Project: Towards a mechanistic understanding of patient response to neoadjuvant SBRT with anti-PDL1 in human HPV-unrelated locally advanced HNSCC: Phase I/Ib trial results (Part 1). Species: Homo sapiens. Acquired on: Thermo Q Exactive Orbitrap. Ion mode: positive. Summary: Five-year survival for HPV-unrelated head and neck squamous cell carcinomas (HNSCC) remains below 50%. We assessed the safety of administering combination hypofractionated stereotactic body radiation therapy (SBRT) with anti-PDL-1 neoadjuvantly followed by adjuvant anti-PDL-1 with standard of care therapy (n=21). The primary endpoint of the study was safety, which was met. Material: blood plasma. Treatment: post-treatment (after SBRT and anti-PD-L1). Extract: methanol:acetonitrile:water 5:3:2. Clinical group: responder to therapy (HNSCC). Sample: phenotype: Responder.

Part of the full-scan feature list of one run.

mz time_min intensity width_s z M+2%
109.076 1.67 1.7e5 4 - -
292.958 1.67 1.6e5 3 - -
94.066 1.67 1.3e5 4 - -
271.227 1.67 7.2e4 10 - -
641.106 1.67 6.1e4 7 - -
195.138 1.67 5.2e4 6 - -
199.169 1.67 4.9e4 62 - -
178.123 1.67 4.8e4 3 - -
183.138 1.67 4.5e4 58 - -
123.064 1.67 3.9e4 3 - -
80.050 1.67 3.0e5 4 - -
877.278 1.67 2.6e5 6 - -
194.118 1.67 2.4e5 4 - -
116.107 1.67 2.2e5 4 - -
98.061 1.67 1.8e5 4 - -
139.050 1.67 1.7e5 9 - -
155.070 1.67 1.2e5 6 - -
141.091 1.67 1.2e5 6 - -
147.056 1.67 1.1e5 32 - -
233.077 1.67 1.0e5 8 - -
130.123 1.67 9.1e4 4 - -
156.093 1.67 8.3e4 3 - -
157.086 1.67 8.2e4 9 - -
141.055 1.67 8.0e4 5 - -
111.081 1.67 7.8e4 7 - -
134.060 1.67 7.1e4 5 - -
210.112 1.67 6.5e4 3 - -
161.071 1.67 6.4e4 2 - -
125.096 1.67 6.1e4 8 - -
148.076 1.67 5.5e4 4 - -
207.033 1.67 5.5e4 6 - -
137.096 1.67 5.1e4 4 - -
168.123 1.67 4.4e4 6 - -
227.164 1.67 3.9e4 8 - -
372.101 1.68 2.7e5 34 - -
140.071 1.68 2.2e5 5 - -
129.046 1.68 2.0e5 3 - -
480.157 1.68 1.7e5 18 - -
139.075 1.68 1.3e5 7 - -
180.102 1.68 1.3e5 4 - -
146.045 1.68 1.2e5 12 - -
470.180 1.68 1.0e5 4 - -
108.081 1.68 9.8e4 4 - -
133.076 1.68 9.5e4 4 - -
164.107 1.68 9.3e4 5 - -
154.123 1.68 8.2e4 4 - -
593.157 1.68 7.5e4 7 - -
153.102 1.68 7.3e4 4 - -
96.056 1.68 6.7e4 4 - -
101.048 1.68 6.3e4 6 - -
557.174 1.68 6.2e4 8 - -
194.081 1.68 5.3e4 8 - -
462.146 1.68 5.1e4 2 - -
142.086 1.68 1.7e5 5 - -
373.097 1.68 1.7e5 29 - -
156.102 1.68 1.6e5 5 - -
465.128 1.68 1.0e5 10 - -
129.102 1.68 8.8e4 3 - -
81.034 1.68 7.7e4 4 - -
332.119 1.68 6.4e4 24 - -
185.081 1.68 5.4e4 7 - -
70.041 1.68 3.5e4 4 - -
508.188 1.69 2.0e5 6 - -
582.206 1.69 1.8e5 17 - -
142.123 1.69 1.4e5 5 - -
182.081 1.69 1.0e5 8 - -
97.040 1.69 9.2e4 6 - -
109.029 1.69 8.9e4 4 - -
156.065 1.69 7.3e4 8 - -
168.102 1.69 7.3e4 8 - -
208.097 1.69 6.9e4 5 - -
297.107 1.69 6.5e4 7 - -
140.107 1.69 6.4e4 4 - -
119.061 1.69 5.9e4 6 - -
81.071 1.69 5.6e4 6 - -
152.082 1.69 5.5e4 4 - -
176.071 1.69 5.1e4 3 - -
109.065 1.69 4.2e4 8 - -
115.039 1.69 2.9e5 8 - -
111.056 1.69 2.5e5 7 - -
128.107 1.69 2.4e5 5 - -
102.128 1.69 2.3e5 9 - -
623.135 1.69 1.8e5 10 1 -
103.039 1.69 1.6e5 5 - -
128.042 1.69 1.4e5 5 - -
137.071 1.69 1.2e5 4 - -
122.097 1.69 1.0e5 4 - -
236.149 1.69 8.5e4 10 - -
85.066 1.69 8.4e4 8 - -
127.087 1.69 8.3e4 6 - -
144.048 1.69 8.2e4 4 - -
170.081 1.69 7.6e4 9 - -
138.066 1.69 7.2e4 5 - -
182.117 1.69 6.6e4 6 - -
196.126 1.69 6.6e4 6 - -
332.048 1.69 6.5e4 10 - -
636.103 1.69 6.4e4 11 - -
584.205 1.69 6.4e4 16 - -
915.224 1.69 6.2e4 5 - -
116.053 1.69 5.3e4 11 - -
